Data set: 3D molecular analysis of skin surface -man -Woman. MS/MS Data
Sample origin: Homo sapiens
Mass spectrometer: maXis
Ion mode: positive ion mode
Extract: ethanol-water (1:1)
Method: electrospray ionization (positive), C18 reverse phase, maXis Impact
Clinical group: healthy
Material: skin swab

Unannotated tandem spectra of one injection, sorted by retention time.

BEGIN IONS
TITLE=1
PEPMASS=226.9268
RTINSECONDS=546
158.965 100
197.112 71
161.976 51
128.062 49
225.110 49
90.979 47
181.080 46
200.141 46
212.125 44
185.108 43
140.997 42
153.093 41
213.123 36
END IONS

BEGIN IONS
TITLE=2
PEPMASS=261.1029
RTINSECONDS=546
259.083 100
217.145 55
202.198 40
221.098 39
259.112 37
259.182 34
122.105 31
134.111 30
235.764 30
82.981 29
180.096 5
END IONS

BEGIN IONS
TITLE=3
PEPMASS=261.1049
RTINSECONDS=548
259.112 100
135.009 72
259.083 71
209.786 58
259.178 47
164.190 42
205.200 37
233.122 36
108.142 29
END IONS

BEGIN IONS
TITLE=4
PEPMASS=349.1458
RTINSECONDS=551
347.119 100
218.180 55
307.259 55
344.821 51
280.887 50
235.947 46
142.124 37
299.712 37
347.194 36
347.086 33
137.872 32
END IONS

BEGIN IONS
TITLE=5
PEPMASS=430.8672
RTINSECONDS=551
226.953 100
362.926 65
429.323 40
294.937 36
429.190 26
428.330 20
279.069 19
158.965 18
322.209 18
389.174 18
427.415 18
348.991 17
173.081 17
173.988 17
END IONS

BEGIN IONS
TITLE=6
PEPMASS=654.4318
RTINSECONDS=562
652.410 100
518.953 93
652.894 62
587.447 56
291.895 51
158.966 46
474.944 46
316.954 44
590.084 43
255.234 42
405.824 42
652.127 42
270.973 41
311.866 41
END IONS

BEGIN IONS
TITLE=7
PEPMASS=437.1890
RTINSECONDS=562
167.104 100
378.918 100
253.875 98
434.968 91
435.143 91
270.981 88
435.204 88
302.973 76
435.350 71
393.078 69
246.782 57
252.887 50
253.926 24
243.073 14
END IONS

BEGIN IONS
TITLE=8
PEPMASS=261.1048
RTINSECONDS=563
208.078 100
259.112 95
214.898 93
82.914 85
259.079 75
115.136 68
248.072 50
259.156 48
256.782 23
END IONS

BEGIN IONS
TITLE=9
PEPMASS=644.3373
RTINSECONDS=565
640.945 100
641.456 86
226.957 40
641.938 34
624.059 32
474.964 30
283.267 30
420.817 29
125.027 28
642.452 28
270.991 27
544.271 26
203.002 26
470.904 26
END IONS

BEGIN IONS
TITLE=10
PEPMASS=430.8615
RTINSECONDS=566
226.953 100
429.323 50
158.967 24
362.925 20
294.935 19
311.306 16
226.260 14
429.045 14
312.291 13
363.927 13
415.254 13
428.443 12
428.996 12
428.303 12
END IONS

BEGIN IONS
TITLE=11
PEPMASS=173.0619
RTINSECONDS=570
132.067 100
159.089 94
171.094 93
162.901 80
160.969 78
152.183 76
159.106 76
169.113 65
129.926 11
END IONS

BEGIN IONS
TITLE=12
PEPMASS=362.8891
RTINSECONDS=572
226.953 100
158.966 15
361.150 12
303.180 9
294.948 8
158.830 7
285.127 7
156.104 6
90.981 6
360.138 6
128.068 6
296.941 6
227.961 5
229.251 4
END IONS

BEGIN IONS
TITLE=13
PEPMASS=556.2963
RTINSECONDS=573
430.905 100
216.921 88
406.951 88
553.318 85
553.903 85
243.942 82
554.369 82
518.523 80
352.896 78
136.973 77
270.987 75
361.115 75
374.891 73
226.952 70
END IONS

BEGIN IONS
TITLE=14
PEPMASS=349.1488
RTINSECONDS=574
331.268 100
112.115 85
261.113 80
347.174 72
281.000 70
118.889 69
279.957 62
347.289 61
243.116 52
338.350 52
347.103 49
347.259 41
END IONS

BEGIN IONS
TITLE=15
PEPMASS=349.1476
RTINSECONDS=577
253.963 100
312.871 94
136.029 90
331.261 84
161.138 80
349.148 80
281.203 78
218.218 60
347.014 56
128.898 30
347.095 26
END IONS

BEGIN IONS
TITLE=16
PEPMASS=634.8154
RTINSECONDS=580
430.915 100
362.928 70
498.903 45
226.953 37
431.929 30
135.003 29
632.328 26
270.983 26
632.452 25
375.212 24
158.969 24
599.869 23
633.124 22
155.066 21
END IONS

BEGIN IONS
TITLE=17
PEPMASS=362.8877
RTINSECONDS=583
226.953 100
158.968 78
227.955 24
226.809 22
90.986 21
293.072 19
361.199 18
227.246 15
296.900 15
360.360 15
228.135 15
179.050 14
112.928 13
226.911 11
END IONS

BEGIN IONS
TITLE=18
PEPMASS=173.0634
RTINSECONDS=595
158.102 100
160.084 76
132.087 67
96.056 66
159.091 60
159.126 60
171.065 59
138.105 53
149.840 43
141.986 36
130.944 26
END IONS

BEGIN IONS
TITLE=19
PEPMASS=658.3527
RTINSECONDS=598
654.998 100
654.495 53
655.503 46
226.951 36
656.008 35
658.360 32
371.246 27
432.935 24
655.344 22
656.501 22
554.524 21
230.962 21
654.373 21
391.011 20
END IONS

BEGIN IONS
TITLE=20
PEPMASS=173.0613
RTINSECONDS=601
114.059 100
83.425 87
160.107 87
END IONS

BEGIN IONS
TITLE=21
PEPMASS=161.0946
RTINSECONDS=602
131.074 100
132.083 95
133.089 66
145.080 63
130.049 61
146.096 54
115.920 49
142.123 39
END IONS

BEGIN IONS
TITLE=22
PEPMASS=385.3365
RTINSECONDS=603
324.325 100
342.024 32
383.365 24
324.057 24
133.103 23
282.235 22
383.104 21
325.329 20
343.210 20
180.884 19
115.088 19
383.334 19
122.992 18
330.038 18
END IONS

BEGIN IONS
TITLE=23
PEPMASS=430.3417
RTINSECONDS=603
311.293 100
427.344 68
387.149 58
307.272 57
308.274 56
428.357 53
224.048 51
405.198 47
389.126 46
365.873 45
203.024 44
305.103 42
324.333 41
281.053 40
END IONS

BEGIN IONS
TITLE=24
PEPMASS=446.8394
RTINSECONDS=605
242.927 100
313.999 50
381.298 42
226.952 40
236.041 33
445.271 33
339.234 31
317.082 30
413.234 30
106.957 29
382.299 28
246.035 21
END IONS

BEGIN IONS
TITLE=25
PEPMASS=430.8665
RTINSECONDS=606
226.955 100
158.961 41
227.959 33
294.928 29
420.727 26
429.171 25
136.060 24
228.960 23
365.102 22
428.312 22
343.126 20
174.077 20
166.053 18
429.239 18
END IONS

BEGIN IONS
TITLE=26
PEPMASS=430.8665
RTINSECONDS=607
226.953 100
397.234 22
158.970 17
138.000 15
203.229 14
197.010 14
362.694 14
229.013 13
365.138 12
208.002 11
264.099 11
428.385 11
428.225 10
177.111 9
END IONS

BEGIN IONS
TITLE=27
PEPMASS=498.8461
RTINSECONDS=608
226.939 100
362.904 41
158.956 19
473.212 14
163.070 13
463.762 12
431.051 12
299.994 11
324.175 11
430.869 11
478.277 11
497.293 10
164.017 10
227.132 10
END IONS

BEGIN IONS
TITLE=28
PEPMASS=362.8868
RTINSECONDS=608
361.127 100
158.959 94
226.940 61
227.950 35
184.886 32
247.979 27
159.965 26
361.250 25
206.830 24
344.062 24
361.080 24
293.080 23
228.947 22
161.034 20
END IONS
